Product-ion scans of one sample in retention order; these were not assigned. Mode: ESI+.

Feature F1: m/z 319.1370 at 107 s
<moz>114.061 185.077 187.098 192.083 213.036 216.002 235.087 247.083 260.139 261.111 261.135 262.139 275.026 303.146 317.119 317.186 319.141</moz>
<intensity>12 12 8 9 11 10 10 8 5 6 4 9 10 6 9 5 100</intensity>

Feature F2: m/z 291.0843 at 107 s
<moz>123.043 139.040 151.111 160.057 188.152 195.107 202.087 207.063 207.116 221.111 231.080 232.095 247.112 249.123 256.927 288.189 289.092 289.128 289.222</moz>
<intensity>13 54 16 10 9 19 16 19 9 11 8 12 14 15 9 6 100 35 5</intensity>

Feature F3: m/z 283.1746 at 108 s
<moz>93.068 97.065 103.042 103.073 133.085 177.109 185.156 187.107 195.130 223.091 225.225 239.146 243.231 247.241 257.105 264.136 265.144 265.252 267.107 267.244 268.113 281.132</moz>
<intensity>32 46 49 47 100 34 48 28 24 27 63 57 32 41 33 33 27 48 25 29 28 61</intensity>

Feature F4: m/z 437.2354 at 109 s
<moz>214.022 225.114 233.147 239.125 262.122 267.208 302.165 318.184 328.087 329.191 354.151 373.232 389.085 411.110 437.232</moz>
<intensity>4 10 4 2 4 3 6 3 5 4 4 2 5 2 100</intensity>

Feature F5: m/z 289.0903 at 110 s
<moz>85.066 107.084 139.037 152.068 179.063 183.099 189.088 207.061 218.993 231.083 235.079 244.149 245.092 289.088</moz>
<intensity>3 4 9 5 4 3 4 2 4 11 4 4 4 100</intensity>

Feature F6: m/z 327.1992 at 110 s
<moz>133.085 138.103 139.048 153.084 210.157 213.044 213.126 217.035 282.176 283.188 285.281 286.281 308.306 325.131 325.199 327.197</moz>
<intensity>39 31 19 27 20 14 21 19 21 24 14 5 17 10 12 100</intensity>

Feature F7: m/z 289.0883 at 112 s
<moz>84.080 130.052 139.044 151.042 153.052 217.191 245.106 289.092</moz>
<intensity>20 14 18 14 11 14 12 100</intensity>

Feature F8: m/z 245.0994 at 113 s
<moz>83.087 132.030 153.053 163.111 227.145 227.201 229.145 241.074 245.098</moz>
<intensity>11 11 9 8 6 7 11 13 100</intensity>

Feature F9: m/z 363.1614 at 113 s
<moz>101.058 105.034 130.047 167.072 177.114 185.084 188.063 233.081 287.135 303.134 304.142 305.161 319.074 319.133 327.235 344.161 361.054 361.243 363.162</moz>
<intensity>6 6 4 7 3 2 1 2 2 16 4 9 2 3 2 2 2 2 100</intensity>

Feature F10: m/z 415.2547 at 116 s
<moz>89.057 133.087 189.016 195.002 218.053 233.084 264.128 327.205 329.211 335.165 343.209 353.212 378.920 393.188 399.185 415.249</moz>
<intensity>24 31 11 10 16 15 10 14 9 8 7 10 6 2 7 100</intensity>

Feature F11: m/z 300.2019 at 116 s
<moz>112.081 133.082 147.089 157.083 175.094 199.188 238.922 239.010 244.088 249.059 253.018 257.248 283.176 284.180 298.135 298.198 300.205</moz>
<intensity>11 42 10 17 10 11 10 12 7 7 7 15 100 15 5 10 15</intensity>

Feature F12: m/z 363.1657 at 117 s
<moz>147.082 173.123 211.142 213.033 223.095 231.082 250.079 251.079 265.150 280.189 303.142 304.140 305.153 339.225 363.164</moz>
<intensity>5 5 4 4 5 4 6 4 5 4 100 12 12 4 100</intensity>

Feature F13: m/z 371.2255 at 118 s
<moz>103.035 133.085 134.087 171.096 177.105 183.058 183.100 189.095 221.132 224.101 239.146 264.079 279.240 283.177 297.148 313.118 321.019 336.128 347.142 352.113 369.345 371.223</moz>
<intensity>14 61 13 10 13 9 7 13 5 9 15 7 12 16 14 13 5 11 5 7 10 100</intensity>

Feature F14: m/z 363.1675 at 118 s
<moz>163.073 169.062 171.103 174.112 201.086 217.134 225.111 227.079 239.038 250.091 269.025 303.141 304.146 305.157 306.163 307.074 318.202 321.125 339.047 361.143 361.253 363.164</moz>
<intensity>3 4 8 4 4 4 3 3 3 4 5 30 11 12 3 3 3 3 4 3 3 100</intensity>

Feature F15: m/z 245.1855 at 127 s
<moz>86.099 185.015 185.116 204.045 217.188 225.986 245.189</moz>
<intensity>40 26 31 16 12 19 100</intensity>

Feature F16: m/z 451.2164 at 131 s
<moz>161.097 171.982 183.099 213.109 237.095 241.105 273.086 285.113 293.979 303.090 303.167 307.166 310.144 314.064 322.180 391.187 392.194 393.207 403.118 411.091 435.212 451.214</moz>
<intensity>3 4 3 5 4 3 3 4 3 4 3 4 3 3 3 8 4 15 4 3 3 100</intensity>

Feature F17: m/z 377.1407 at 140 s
<moz>116.069 137.061 146.029 147.046 159.037 210.109 214.117 233.065 265.099 286.151 291.108 304.162 319.133 320.133 327.136 354.194 356.193 359.108 361.111 374.200 375.165 377.141</moz>
<intensity>8 3 3 6 9 8 7 6 4 3 6 3 8 3 3 4 5 5 4 4 5 100</intensity>

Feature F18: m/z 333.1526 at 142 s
<moz>110.075 149.017 149.060 165.018 201.124 219.133 222.050 228.165 229.919 231.113 233.149 255.229 267.017 269.086 269.164 283.144 317.095 331.170 331.229 333.148</moz>
<intensity>7 5 24 5 5 5 5 6 1 5 4 3 6 5 5 4 3 2 5 100</intensity>

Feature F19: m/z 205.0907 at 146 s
<moz>149.096 153.005 161.065 183.077 193.058 205.092</moz>
<intensity>15 11 17 13 5 100</intensity>

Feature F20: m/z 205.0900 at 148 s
<moz>115.059 183.072 188.068 189.039 205.089</moz>
<intensity>52 51 56 60 100</intensity>

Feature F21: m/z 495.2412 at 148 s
<moz>101.004 207.122 215.129 223.088 229.161 277.090 295.146 296.084 317.146 325.109 326.092 349.144 368.116 411.226 435.219 436.223 437.244 438.261 479.240 493.183 493.335 495.241</moz>
<intensity>3 3 3 3 3 2 3 2 2 2 3 3 3 3 9 2 12 3 2 2 2 100</intensity>

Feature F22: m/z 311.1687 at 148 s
<moz>89.062 133.085 134.088 149.026 165.124 167.081 184.104 211.132 217.119 225.111 231.220 233.064 239.152 251.095 271.256 274.092 283.175 284.178 291.203 292.098 293.178 311.165</moz>
<intensity>18 14 15 12 13 11 9 16 10 13 12 13 10 11 11 10 100 12 11 9 10 34</intensity>

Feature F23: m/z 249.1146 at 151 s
<moz>115.038 161.066 163.072 168.060 174.111 189.042 190.794 191.113 193.062 194.056 199.072 205.121 207.053 213.109 213.123 227.105 249.112</moz>
<intensity>11 6 5 11 4 26 2 13 9 5 10 6 13 7 6 19 100</intensity>

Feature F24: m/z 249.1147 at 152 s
<moz>97.031 118.085 131.084 159.117 170.075 172.084 187.074 189.053 199.051 205.082 223.069 231.104 234.087 238.985 245.105</moz>
<intensity>62 46 81 85 55 47 100 62 52 65 65 65 36 58 52</intensity>

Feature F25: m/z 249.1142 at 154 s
<moz>111.080 133.049 151.055 153.069 160.080 161.062 170.081 170.996 182.997 187.076 193.070 203.067 204.076 207.140 212.004 213.109 226.053 228.104 231.098 249.113</moz>
<intensity>4 10 8 2 7 7 6 6 4 5 9 4 7 6 7 6 5 6 12 100</intensity>

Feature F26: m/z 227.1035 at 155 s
<moz>113.092 115.024 127.079 135.075 139.111 161.065 162.065 167.139 174.067 181.122 182.989 183.076 189.044 191.101 191.143 200.131 205.087 207.054 208.140 209.147 210.164 227.104</moz>
<intensity>8 7 7 6 5 13 10 6 7 6 6 7 12 7 8 8 14 8 7 6 8 100</intensity>

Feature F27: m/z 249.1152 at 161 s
<moz>89.054 110.070 133.101 152.058 159.074 170.071 180.967 187.074 188.069 189.043 196.083 200.074 204.075 205.089 207.045 216.075 218.097 219.124 231.099 233.077 234.093 249.113</moz>
<intensity>2 4 2 4 4 6 3 5 3 10 5 3 3 10 4 6 3 3 4 11 4 100</intensity>

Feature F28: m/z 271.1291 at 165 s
<moz>137.059 165.124 167.101 170.053 183.073 183.174 189.042 192.018 207.050 211.094 211.203 219.107 226.017 227.101 233.080 233.134 236.123 249.125 251.076 255.123 269.170 271.129</moz>
<intensity>7 13 9 7 4 7 20 14 27 8 11 15 14 12 16 4 8 11 13 6 14 100</intensity>

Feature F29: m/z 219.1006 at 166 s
<moz>120.056 136.931 141.001 159.050 166.085 168.058 183.098 185.107 186.062 189.049 189.090 191.091 201.086 202.093 219.099</moz>
<intensity>17 9 15 10 24 10 5 8 10 11 42 4 9 4 100</intensity>

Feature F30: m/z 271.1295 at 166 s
<moz>89.059 111.123 131.076 133.094 152.063 163.027 181.034 189.044 195.103 207.055 211.213 217.044 219.103 227.098 233.070 234.070 249.113 251.081 251.192 252.188 269.176 271.131</moz>
<intensity>6 8 12 11 10 5 9 18 8 10 7 6 5 22 73 16 32 18 5 5 6 100</intensity>

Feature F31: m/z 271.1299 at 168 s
<moz>86.098 126.061 131.073 147.119 157.103 183.152 189.045 190.040 192.179 207.059 207.094 209.056 211.083 217.193 229.218 230.216 233.069 233.233 249.117 251.082 251.116 271.128</moz>
<intensity>6 6 5 4 6 5 4 4 4 12 5 4 4 4 8 9 20 7 15 7 5 100</intensity>

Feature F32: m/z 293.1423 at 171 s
<moz>105.050 161.092 177.116 183.077 189.044 207.056 220.108 233.070 233.095 234.124 236.064 242.120 251.084 251.966 252.078 271.132 275.208 277.096 277.185 278.095 291.154 293.143</moz>
<intensity>13 13 14 5 22 30 13 30 12 17 11 17 15 12 10 21 9 36 8 12 12 100</intensity>

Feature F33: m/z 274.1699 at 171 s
<moz>80.058 89.059 107.084 109.068 131.067 133.084 155.098 175.095 177.113 179.103 207.090 213.169 221.136 237.150 239.166 255.134</moz>
<intensity>7 50 6 7 5 100 14 3 62 4 5 6 37 4 4 7</intensity>

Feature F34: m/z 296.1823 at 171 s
<moz>89.058 130.084 133.085 139.113 140.119 141.060 169.050 175.094 176.985 177.078 177.110 191.058 219.096 221.134 235.095 237.081 237.221 251.074 265.054 277.181 279.139 279.160</moz>
<intensity>72 10 100 10 8 9 15 13 15 13 91 7 8 15 8 8 8 12 8 10 12 11</intensity>

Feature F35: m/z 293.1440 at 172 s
<moz>89.056 111.117 160.062 175.056 189.043 191.079 196.085 201.107 207.050 210.182 218.100 233.068 234.081 249.129 251.076 253.091 259.080 263.099 271.127 277.098 278.099 293.146</moz>
<intensity>5 10 5 8 29 8 21 6 11 5 5 31 6 8 15 9 10 5 13 27 8 100</intensity>

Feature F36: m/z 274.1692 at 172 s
<moz>89.060 90.062 133.084 134.098 135.103 147.114 155.103 175.094 177.113 197.118 211.066 219.120 221.140 239.150 265.172 266.166 272.257 274.169</moz>
<intensity>88 9 100 10 8 5 15 10 54 9 6 4 15 12 5 6 7 12</intensity>

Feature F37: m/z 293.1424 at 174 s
<moz>103.033 121.099 125.094 139.048 142.986 175.077 177.044 178.113 189.036 205.092 207.051 208.060 221.134 228.137 233.068 234.066 249.051 251.086 271.141 273.150 277.102 291.125</moz>
<intensity>23 25 37 33 34 23 19 18 33 23 32 19 19 21 100 21 23 17 40 17 44 23</intensity>

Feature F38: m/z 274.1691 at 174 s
<moz>89.058 101.135 127.081 128.103 132.101 133.085 134.086 151.037 159.079 175.097 177.123 192.957 210.964 213.119 221.143 228.979 233.986 237.152 251.999 257.141 258.104 274.169</moz>
<intensity>85 10 11 16 18 100 32 15 15 18 18 15 12 18 19 15 14 13 30 16 11 51</intensity>

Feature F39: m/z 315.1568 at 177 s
<moz>87.043 89.061 99.043 105.030 133.090 149.059 150.067 161.062 177.111 183.076 189.040 191.063 213.006 227.114 233.068 237.099 251.083 277.090 278.099 279.131 293.138 315.154</moz>
<intensity>12 21 16 10 24 42 8 8 12 14 11 7 15 7 24 9 17 14 7 12 12 100</intensity>

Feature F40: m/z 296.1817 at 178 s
<moz>89.058 121.030 124.079 133.085 134.089 151.096 164.097 175.095 176.109 177.112 178.115 191.147 195.125 199.124 219.018 221.138 222.146 239.149 257.252 265.161 277.118 283.172</moz>
<intensity>59 3 5 100 5 5 3 6 4 51 10 3 5 3 4 15 6 6 4 4 3 9</intensity>

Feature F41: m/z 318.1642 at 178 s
<moz>89.058 90.063 91.050 102.072 133.085 134.087 151.095 155.105 164.100 177.111 178.116 195.130 199.128 208.033 221.137 239.151 243.149 265.164 283.176 301.120 316.155 318.164</moz>
<intensity>100 6 4 5 81 5 12 6 6 61 5 5 5 5 22 14 6 12 11 4 4 44</intensity>

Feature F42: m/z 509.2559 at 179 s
<moz>109.108 137.061 148.049 167.063 168.075 178.001 181.048 199.070 219.103 249.103 267.153 268.152 271.128 274.071 309.117 334.163 343.105 378.143 435.267 489.297 507.277 509.256</moz>
<intensity>2 2 1 1 1 1 7 2 2 1 22 2 1 1 2 1 3 1 1 2 3 100</intensity>

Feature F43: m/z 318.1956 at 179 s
<moz>89.058 102.066 107.072 124.078 133.086 134.091 135.104 153.052 155.100 175.099 177.110 178.113 182.091 195.119 199.126 221.136 239.145 265.172 282.176 283.173 284.179 316.211</moz>
<intensity>35 6 6 7 100 14 3 4 10 6 40 7 4 4 5 10 10 3 3 4 4 6</intensity>

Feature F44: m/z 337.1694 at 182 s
<moz>89.059 103.037 133.086 166.092 189.045 207.049 207.136 215.089 218.093 223.090 234.157 235.092 240.106 251.076 254.144 277.095 283.176 317.017 321.123 329.195 335.199 337.166</moz>
<intensity>100 12 85 22 13 25 15 14 12 12 11 11 11 11 13 19 25 12 13 11 11 57</intensity>

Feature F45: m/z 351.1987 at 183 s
<moz>89.060 103.075 121.053 133.086 134.091 159.091 166.086 177.111 188.102 195.124 199.129 217.109 219.125 221.143 243.145 265.165 270.174 283.181 291.080 335.147 349.092 349.198</moz>
<intensity>44 10 9 100 25 8 12 39 16 10 12 15 8 13 10 9 8 13 8 15 8 8</intensity>

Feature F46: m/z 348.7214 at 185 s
<moz>89.059 103.040 131.070 133.086 155.095 163.099 166.090 177.112 179.129 188.103 195.123 199.117 216.128 217.105 219.125 221.140 250.144 265.165 283.178 309.192 340.214 340.709</moz>
<intensity>59 16 5 100 6 4 14 73 5 4 4 4 4 4 4 20 4 6 6 5 5 5</intensity>

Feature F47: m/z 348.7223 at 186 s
<moz>89.060 90.062 102.071 103.041 103.075 119.066 133.085 134.085 147.066 157.089 175.098 177.112 195.122 208.054 221.143 232.081 239.147 283.178 313.258 340.721 347.120 347.180</moz>
<intensity>78 7 10 45 19 7 100 9 6 7 7 68 8 6 18 7 15 22 7 7 7 7</intensity>

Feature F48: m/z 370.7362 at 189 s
<moz>89.059 103.041 107.065 131.070 133.085 134.087 144.077 166.090 175.096 177.111 188.099 197.107 211.173 221.140 222.141 239.150 243.158 283.176 309.185 362.222 362.722 369.125</moz>
<intensity>73 9 4 5 100 8 6 6 8 54 6 5 5 16 8 6 4 14 4 8 6 4</intensity>

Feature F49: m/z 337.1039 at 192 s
<moz>99.046 103.071 111.075 131.889 152.994 159.143 187.109 191.069 210.069 259.140 275.147 286.096 309.166 319.185 323.211 335.143 335.174 337.103</moz>
<intensity>7 6 4 1 4 7 7 4 5 3 8 6 3 4 4 4 11 100</intensity>

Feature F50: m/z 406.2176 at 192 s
<moz>89.059 96.052 131.073 133.084 141.067 155.101 166.088 177.111 188.098 205.083 221.146 243.149 244.132 251.153 265.166 301.166 309.181 350.231 351.216 395.743 403.715 406.218</moz>
<intensity>19 5 4 48 5 4 6 29 7 4 4 4 6 4 5 4 4 4 7 8 4 100</intensity>

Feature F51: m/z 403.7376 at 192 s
<moz>89.058 133.085 155.104 161.095 175.093 177.113 188.106 207.066 210.114 221.137 232.127 251.075 254.145 261.127 276.149 278.108 283.180 301.125 395.234 395.735 402.120 402.209</moz>
<intensity>27 100 6 8 6 48 7 6 16 10 15 7 11 9 6 6 6 6 18 18 7 8</intensity>

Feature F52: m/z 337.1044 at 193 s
<moz>120.080 123.046 129.098 144.099 166.080 167.088 175.108 186.124 208.020 247.129 257.028 261.090 273.131 277.107 288.137 291.107 291.198 303.144 317.134 335.152 335.178 337.103</moz>
<intensity>4 4 4 5 5 5 3 4 4 3 4 4 3 4 4 5 5 5 5 2 14 100</intensity>

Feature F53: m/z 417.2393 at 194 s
<moz>89.059 90.062 121.067 133.085 144.074 166.089 167.064 177.113 179.112 188.104 194.050 211.114 219.174 221.142 239.150 255.169 261.139 265.163 283.175 287.147 307.177 401.172</moz>
<intensity>59 11 18 100 11 10 24 69 10 10 10 14 10 30 13 13 14 14 24 10 10 11</intensity>

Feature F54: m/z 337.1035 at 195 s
<moz>95.085 106.001 130.067 139.113 177.094 211.145 222.068 245.154 250.096 251.184 301.162 317.168 319.288 321.227 335.140 335.179 337.105</moz>
<intensity>6 6 6 7 6 5 6 4 5 7 3 4 5 7 7 17 100</intensity>

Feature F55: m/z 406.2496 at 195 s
<moz>87.042 89.060 131.069 133.085 134.088 135.089 144.077 155.097 161.042 165.122 175.097 177.112 178.114 195.120 199.124 221.136 239.147 265.164 293.169 309.197 327.206 353.205</moz>
<intensity>4 70 4 100 14 4 4 10 4 4 12 51 15 6 13 23 16 6 4 7 6 5</intensity>

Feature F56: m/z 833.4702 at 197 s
<moz>95.088 125.060 133.092 137.082 165.095 171.118 173.132 174.102 182.056 183.098 217.112 233.078 238.008 389.158 394.123 451.947 487.306 549.153 695.451 807.997 831.396 833.474</moz>
<intensity>4 8 7 4 8 5 8 4 4 4 4 7 5 4 4 5 4 10 4 5 7 100</intensity>

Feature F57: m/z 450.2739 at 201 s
<moz>87.042 89.059 107.067 119.031 131.067 133.084 155.102 177.112 178.114 199.129 221.136 222.139 243.154 249.101 265.162 279.137 283.171 309.201 310.196 353.214 415.246 442.193</moz>
<intensity>9 62 6 5 8 100 13 36 7 7 21 10 7 4 8 6 6 5 4 6 7 5</intensity>

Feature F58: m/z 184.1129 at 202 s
<moz>97.967 119.081 123.083 131.978 141.955 142.954 159.964 161.102 165.125 167.103 179.985 181.111 184.115</moz>
<intensity>47 19 27 15 40 21 23 63 10 20 37 21 100</intensity>

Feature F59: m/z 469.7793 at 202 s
<moz>89.059 103.035 103.074 104.043 117.096 133.085 147.064 147.106 177.113 217.100 217.145 221.141 232.134 235.123 239.149 271.094 283.177 303.109 353.229 375.262 449.240 461.261</moz>
<intensity>86 28 16 19 18 100 15 17 84 28 15 35 17 27 24 16 28 19 19 15 23 33</intensity>

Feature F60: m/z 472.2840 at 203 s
<moz>89.061 102.068 103.041 113.062 131.068 133.085 134.088 144.075 155.101 175.098 177.112 178.114 199.120 219.126 221.135 233.071 239.147 263.147 265.165 283.174 309.194 327.206</moz>
<intensity>38 7 3 5 8 100 13 3 9 3 60 9 9 5 15 4 4 4 6 14 4 4</intensity>

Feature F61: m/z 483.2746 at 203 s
<moz>89.059 133.085 134.090 166.087 177.111 178.114 185.084 188.103 202.087 210.108 221.133 222.140 232.129 265.169 283.173 327.198 349.178 391.191 393.202 437.234 441.276 481.252</moz>
<intensity>45 100 11 8 38 9 7 6 6 6 9 8 12 9 13 6 7 6 9 6 8 12</intensity>

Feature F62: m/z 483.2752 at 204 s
<moz>89.058 121.062 131.070 133.086 134.090 135.018 139.076 144.073 155.095 177.112 179.048 199.098 217.104 221.137 236.108 257.121 275.101 283.175 327.204 463.277 479.246 481.258</moz>
<intensity>29 7 12 100 8 6 6 7 6 55 6 6 12 13 8 6 10 11 8 7 7 16</intensity>

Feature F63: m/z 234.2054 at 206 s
<moz>93.054 186.183 187.183 191.092 216.197 217.163 229.994 232.158 234.203</moz>
<intensity>4 15 4 2 1 2 2 2 100</intensity>

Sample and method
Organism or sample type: Homo sapiens
Acquired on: maXis
Preparation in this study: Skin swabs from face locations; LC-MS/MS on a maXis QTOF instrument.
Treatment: Colgate facial cleanser
Material: facial skin swab
Time: day 1, 4 hours after first use
Dataset: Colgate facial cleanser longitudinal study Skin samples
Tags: Facial cleanser, skin, temporal
